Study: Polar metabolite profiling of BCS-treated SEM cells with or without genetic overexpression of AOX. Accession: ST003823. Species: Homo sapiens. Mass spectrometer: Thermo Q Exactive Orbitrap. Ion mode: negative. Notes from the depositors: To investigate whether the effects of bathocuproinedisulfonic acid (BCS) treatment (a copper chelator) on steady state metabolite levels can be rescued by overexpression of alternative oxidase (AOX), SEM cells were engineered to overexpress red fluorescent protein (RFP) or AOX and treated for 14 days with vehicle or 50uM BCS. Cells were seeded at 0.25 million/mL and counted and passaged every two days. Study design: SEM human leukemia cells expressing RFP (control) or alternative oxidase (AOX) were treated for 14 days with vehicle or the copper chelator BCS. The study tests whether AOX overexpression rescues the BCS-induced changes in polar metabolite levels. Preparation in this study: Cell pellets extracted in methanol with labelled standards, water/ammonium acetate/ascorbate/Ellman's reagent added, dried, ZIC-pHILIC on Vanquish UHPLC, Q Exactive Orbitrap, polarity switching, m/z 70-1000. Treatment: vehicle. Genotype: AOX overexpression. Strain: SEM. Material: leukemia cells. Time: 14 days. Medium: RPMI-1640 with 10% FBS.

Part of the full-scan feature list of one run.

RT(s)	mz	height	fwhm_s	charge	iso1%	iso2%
338	129.019	2.3e6	6	-	-	-
338	183.000	1.3e6	21	-	-	-
339	426.938	1.9e6	3	-	-	-
340	137.104	3.3e6	15	-	-	-
340	123.015	1.9e6	28	-	-	-
341	89.024	1.0e7	12	1	3	-
341	167.005	6.0e6	31	-	-	-
343	367.007	2.5e6	32	-	-	-
343	219.175	2.2e6	55	-	-	-
346	91.022	1.9e6	24	-	-	-
350	255.233	3.5e6	67	1	17	-
350	283.264	2.4e6	43	1	19	-
353	99.009	1.4e6	10	-	-	-
357	112.988	1.5e6	7	-	-	-
359	351.012	3.4e6	67	-	-	-
363	130.087	4.4e6	16	-	-	-
363	137.104	2.8e6	16	-	-	-
365	112.988	2.4e6	4	-	-	-
366	173.009	6.3e6	25	-	-	-
366	142.999	3.8e6	24	-	-	-
366	190.036	2.3e6	25	-	-	-
366	347.026	1.5e6	18	1	16	-
366	145.014	1.3e6	28	-	-	-
368	129.019	1.3e7	33	-	-	-
368	147.030	3.5e6	40	-	-	-
368	111.009	2.8e6	22	-	-	-
368	85.029	1.7e6	18	1	4	-
369	391.033	3.0e6	24	-	-	-
369	537.009	1.8e6	28	1	25	-
369	233.030	3.8e6	42	-	-	-
371	89.024	6.1e6	4	-	-	-
374	555.021	3.4e6	39	-	-	-
375	362.993	3.1e7	69	1	16	-
375	275.013	2.7e7	70	1	13	-
375	245.015	2.5e6	70	1	11	-
378	727.999	2.1e6	43	-	-	-
383	99.009	1.6e6	4	-	-	-
384	726.996	6.7e6	43	-	-	-
386	337.012	1.6e6	69	1	17	3
387	99.009	1.4e6	4	-	-	-
391	335.017	1.8e7	93	1	15	-
392	99.009	1.3e6	11	-	-	-
406	394.966	7.1e7	3	1	18	11
406	257.981	6.6e6	3	1	14	16
406	306.986	6.6e6	3	1	14	9
406	364.991	6.3e6	3	1	17	9
419	142.999	1.7e6	14	-	-	-
424	364.991	1.3e8	7	1	17	9
424	128.035	2.3e7	9	1	6	-
424	321.001	3.0e6	8	1	13	-
424	146.046	2.5e6	9	1	6	-
424	165.996	2.4e6	9	1	8	5
424	752.976	1.5e6	8	1	34	21
424	730.992	1.4e6	6	1	32	18
427	274.000	7.9e6	9	1	13	9
427	230.010	1.8e6	9	1	14	-
428	391.033	7.1e6	10	1	14	-
428	390.036	1.9e6	10	-	-	-
428	123.999	1.5e6	10	-	-	-
430	394.964	2.6e8	3	1	18	9
430	257.981	1.0e8	3	1	14	15
430	306.985	3.4e7	3	1	12	9
430	153.997	2.3e7	14	1	6	4
430	129.019	1.9e7	13	-	-	-
430	138.986	1.3e7	6	-	-	-
430	275.013	7.1e6	4	-	-	-
430	229.986	6.8e6	3	-	-	-
430	362.993	6.0e6	3	-	-	-
430	169.992	5.4e6	6	-	-	-
430	181.992	4.3e6	6	1	8	4
430	152.989	4.2e6	6	-	-	-
430	228.012	3.8e6	3	-	-	-
430	138.002	2.8e6	6	-	-	-
430	122.085	2.2e6	7	-	-	-
430	275.979	2.2e6	3	-	-	-
430	260.992	1.8e6	3	-	-	-
430	192.023	1.8e6	12	-	-	-
430	586.992	1.8e6	3	1	18	7
430	116.072	1.8e6	5	1	6	-
430	350.975	1.8e6	3	-	-	-
430	276.987	1.6e6	3	-	-	-
430	409.043	1.5e6	6	1	13	-
430	99.009	1.5e6	17	-	-	-
430	110.991	1.5e6	6	-	-	-
430	122.991	1.3e6	6	-	-	-
431	191.020	2.8e7	12	-	-	-
431	383.047	6.5e6	7	1	13	3
433	333.019	5.9e6	10	1	14	-
433	289.029	2.5e6	10	1	14	5
433	242.028	1.7e6	10	-	-	-
437	167.005	3.1e6	39	-	-	-
437	91.022	1.7e6	10	-	-	-
438	394.965	2.1e7	3	1	17	10
438	257.981	2.8e6	3	1	15	13
438	306.985	1.9e6	3	1	15	8
440	114.056	5.3e6	13	1	5	-
443	261.061	3.6e6	18	-	-	-
446	105.019	1.9e6	15	-	-	-
451	91.022	2.3e6	29	-	-	-
451	180.067	1.8e6	12	1	9	-
452	394.965	1.4e7	3	1	17	10
452	190.094	2.9e6	12	-	-	-
457	257.981	2.6e6	3	1	12	9
461	394.965	2.5e7	3	1	17	8
461	257.981	4.3e6	3	1	12	16
461	306.985	2.3e6	3	1	11	9
469	394.965	2.7e7	3	1	16	8
469	257.981	5.1e6	3	1	12	12
469	306.985	2.5e6	3	1	14	7
469	364.991	1.5e6	3	-	-	-
470	135.030	1.4e6	38	-	-	-
472	219.175	2.7e6	62	-	-	-
472	157.123	1.5e6	153	-	-	-
475	91.022	2.0e6	6	1	3	-
480	96.970	1.7e6	6	-	-	-
481	103.004	6.8e6	8	-	-	-
481	363.038	2.4e6	15	-	-	-
483	99.009	2.6e6	14	-	-	-
484	335.043	1.8e7	11	1	12	-
484	334.047	4.4e6	11	-	-	-
486	96.970	2.9e6	6	-	-	-
487	355.052	4.8e6	14	1	14	-
489	163.025	6.4e7	14	1	6	1
489	103.004	1.5e7	11	-	-	-
490	394.965	2.1e7	3	1	18	10
490	337.059	4.1e6	9	1	10	-
490	307.048	2.4e7	7	1	10	1
490	279.053	2.4e7	7	-	-	-
490	165.040	1.9e7	9	1	5	-
490	278.056	6.2e6	7	-	-	-
490	306.052	6.1e6	7	-	-	-
490	309.063	5.3e6	6	1	12	3
490	327.057	4.1e6	9	1	12	3
490	308.067	1.4e6	6	-	-	-
492	135.030	7.2e7	9	1	0	1
492	136.033	3.3e6	9	-	-	-
492	117.019	1.4e6	36	-	-	-
493	280.056	2.0e6	7	-	-	-
495	142.999	9.6e6	15	-	-	-
495	173.009	8.6e6	26	-	-	-
495	245.043	5.4e6	9	-	-	-
495	87.009	1.9e6	4	-	-	-
495	115.003	1.6e6	4	-	-	-
496	226.996	4.2e7	15	1	7	34
496	320.998	5.7e6	10	1	9	10
496	316.991	1.4e6	10	1	11	-
496	208.986	5.5e6	23	1	8	34
496	99.009	4.9e6	10	1	4	-
496	226.012	2.0e6	24	-	-	-
496	161.009	2.0e6	6	-	-	-
496	89.024	1.6e6	53	-	-	-
497	394.965	8.6e6	4	1	15	7
499	145.014	2.6e8	10	1	6	1
499	96.970	4.9e6	10	-	-	-
499	180.991	3.5e6	9	-	-	-
499	214.996	3.3e6	9	1	6	37
499	87.009	3.0e6	6	-	-	-
499	144.006	1.5e6	10	-	-	-
499	190.036	1.5e6	54	-	-	-
501	115.004	7.1e6	9	1	4	-
502	291.036	2.5e6	6	1	12	-
502	337.041	2.0e6	8	1	11	-
502	98.967	1.9e6	21	-	-	-
502	145.009	1.8e6	6	-	-	-
502	391.033	1.8e6	9	1	14	3
507	394.965	4.9e7	3	1	16	9
507	257.981	5.8e6	3	1	12	15
507	306.985	4.6e6	3	1	12	8
507	364.991	1.6e6	3	1	19	9
516	91.022	2.0e6	45	-	-	-
522	195.051	3.9e6	11	1	6	2
523	165.040	2.3e7	13	1	5	-
523	339.074	4.3e6	8	1	10	2
523	365.054	2.1e6	12	1	12	-
525	394.965	7.8e6	3	1	17	9
526	255.992	1.5e6	9	1	9	5
526	168.012	6.6e6	13	-	-	-
526	130.051	2.9e6	12	1	6	-
528	331.072	5.0e6	19	-	-	-
529	383.047	1.7e6	9	1	13	-
534	367.052	7.6e6	8	1	15	-
534	375.038	3.6e6	6	-	-	-
535	87.009	4.3e6	9	-	-	-
537	359.043	2.7e7	31	1	14	3
537	189.004	2.3e6	9	-	-	-
537	406.008	2.1e6	15	-	-	-
538	174.017	6.9e6	27	-	-	-
538	174.997	1.4e6	7	-	-	-
540	394.965	2.5e7	3	1	15	-
540	124.007	1.3e7	12	-	-	-
540	358.046	7.6e6	31	-	-	-
540	306.985	1.9e6	3	-	-	-
540	85.029	1.6e6	18	-	-	-
540	570.997	1.5e6	4	-	-	-
541	87.009	1.6e7	7	1	3	-
541	300.039	7.6e6	9	-	-	-
541	257.981	2.0e6	6	-	-	-
543	175.025	3.1e9	25	1	7	-
543	71.014	2.8e6	6	-	-	-
543	86.000	2.1e6	6	-	-	-
